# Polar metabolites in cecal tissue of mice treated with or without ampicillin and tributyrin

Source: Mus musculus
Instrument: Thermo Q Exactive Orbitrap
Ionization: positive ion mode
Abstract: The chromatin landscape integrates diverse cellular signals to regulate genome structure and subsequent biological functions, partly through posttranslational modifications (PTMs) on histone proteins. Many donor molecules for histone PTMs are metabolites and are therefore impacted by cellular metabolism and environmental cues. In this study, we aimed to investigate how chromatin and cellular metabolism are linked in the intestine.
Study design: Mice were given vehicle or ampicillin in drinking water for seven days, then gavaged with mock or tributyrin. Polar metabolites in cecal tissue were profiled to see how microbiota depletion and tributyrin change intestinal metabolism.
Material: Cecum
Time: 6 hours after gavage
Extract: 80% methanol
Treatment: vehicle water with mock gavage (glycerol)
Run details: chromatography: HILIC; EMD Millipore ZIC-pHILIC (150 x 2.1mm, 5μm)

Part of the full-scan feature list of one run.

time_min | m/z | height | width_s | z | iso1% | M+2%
4.18 | 78.956 | 6.8e4 | 48 | - | - | -
4.18 | 160.901 | 5.9e4 | 65 | - | - | -
4.18 | 217.104 | 5.0e4 | 24 | - | - | -
4.18 | 173.136 | 4.2e4 | 113 | - | - | -
4.18 | 278.211 | 4.2e4 | 100 | - | - | -
4.18 | 137.071 | 3.9e4 | 96 | - | - | -
4.18 | 859.531 | 2.7e5 | 39 | - | - | -
4.18 | 474.357 | 1.8e5 | 39 | - | - | -
4.18 | 623.503 | 1.7e5 | 33 | 1 | 48 | -
4.18 | 675.543 | 1.1e5 | 57 | - | - | -
4.18 | 652.536 | 8.0e4 | 41 | - | - | -
4.18 | 702.565 | 6.5e4 | 22 | - | - | -
4.18 | 613.556 | 3.3e4 | 32 | - | - | -
4.21 | 299.149 | 8.8e4 | 43 | - | - | -
4.21 | 101.079 | 3.8e4 | 76 | - | - | -
4.21 | 608.464 | 5.5e4 | 52 | - | - | -
4.21 | 656.568 | 3.4e4 | 33 | - | - | -
4.24 | 356.080 | 9.0e4 | 35 | 1 | 17 | -
4.24 | 234.912 | 8.7e4 | 16 | - | - | -
4.24 | 196.884 | 6.6e4 | 16 | - | - | -
4.24 | 339.053 | 5.4e4 | 20 | - | - | -
4.24 | 135.080 | 4.4e4 | 44 | - | - | -
4.24 | 111.092 | 4.1e4 | 102 | - | - | -
4.24 | 600.506 | 3.5e5 | 35 | - | - | -
4.24 | 597.487 | 1.2e5 | 39 | 1 | 50 | -
4.24 | 857.515 | 5.8e4 | 31 | - | - | -
4.24 | 874.543 | 5.5e4 | 31 | - | - | -
4.24 | 438.378 | 3.3e4 | 52 | - | - | -
4.27 | 103.955 | 3.7e5 | 16 | - | - | -
4.27 | 194.886 | 3.0e5 | 15 | - | - | -
4.27 | 192.888 | 3.0e5 | 16 | - | - | -
4.27 | 417.774 | 2.7e5 | 11 | - | - | -
4.27 | 328.842 | 2.7e5 | 13 | - | - | -
4.27 | 283.818 | 1.9e5 | 13 | - | - | -
4.27 | 105.953 | 1.7e5 | 15 | - | - | -
4.27 | 281.820 | 1.2e5 | 13 | - | - | -
4.27 | 210.087 | 8.8e4 | 83 | - | - | -
4.27 | 236.910 | 8.3e4 | 15 | - | - | -
4.27 | 145.979 | 8.2e4 | 15 | - | - | -
4.27 | 285.816 | 7.9e4 | 13 | - | - | -
